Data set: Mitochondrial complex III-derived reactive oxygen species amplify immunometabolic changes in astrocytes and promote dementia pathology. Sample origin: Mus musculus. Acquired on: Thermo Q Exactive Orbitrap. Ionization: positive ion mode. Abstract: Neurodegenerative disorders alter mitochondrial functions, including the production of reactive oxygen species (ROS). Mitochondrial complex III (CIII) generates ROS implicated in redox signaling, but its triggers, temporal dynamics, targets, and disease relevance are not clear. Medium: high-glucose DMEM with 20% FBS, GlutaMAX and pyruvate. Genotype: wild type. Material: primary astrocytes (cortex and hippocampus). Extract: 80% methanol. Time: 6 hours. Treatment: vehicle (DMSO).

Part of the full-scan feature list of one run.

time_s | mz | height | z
930 | 325.160 | 3.1e5 | 1
930 | 247.093 | 2.5e5 | -
930 | 586.993 | 1.6e5 | -
930 | 525.001 | 7.6e4 | -
930 | 581.003 | 7.4e4 | 1
932 | 358.029 | 4.5e4 | -
932 | 246.109 | 3.9e4 | -
933 | 118.082 | 5.5e4 | -
935 | 387.017 | 1.1e5 | -
936 | 147.105 | 3.5e5 | -
936 | 234.077 | 1.4e5 | -
936 | 258.110 | 9.7e4 | -
936 | 692.071 | 6.1e4 | -
936 | 484.994 | 5.8e4 | -
936 | 790.048 | 4.6e4 | -
937 | 189.134 | 1.2e5 | -
937 | 268.060 | 4.8e4 | -
937 | 174.123 | 4.6e4 | -
937 | 425.014 | 4.5e4 | -
937 | 670.102 | 4.4e4 | -
938 | 308.217 | 5.4e4 | -
938 | 163.107 | 5.1e4 | -
938 | 155.081 | 4.7e4 | -
938 | 408.999 | 4.5e4 | -
940 | 130.080 | 1.1e5 | -
940 | 130.079 | 5.1e4 | -
941 | 147.104 | 1.9e5 | -
941 | 406.062 | 4.0e4 | -
942 | 267.070 | 7.8e4 | -
942 | 399.144 | 5.4e4 | -
942 | 779.427 | 4.9e4 | -
942 | 714.892 | 3.8e4 | -
943 | 337.169 | 1.0e5 | -
943 | 88.076 | 9.6e4 | -
943 | 118.090 | 6.4e4 | -
943 | 874.253 | 4.6e4 | -
945 | 405.008 | 2.8e5 | 1
945 | 422.035 | 1.7e5 | -
945 | 749.128 | 1.4e5 | -
945 | 164.067 | 7.6e4 | -
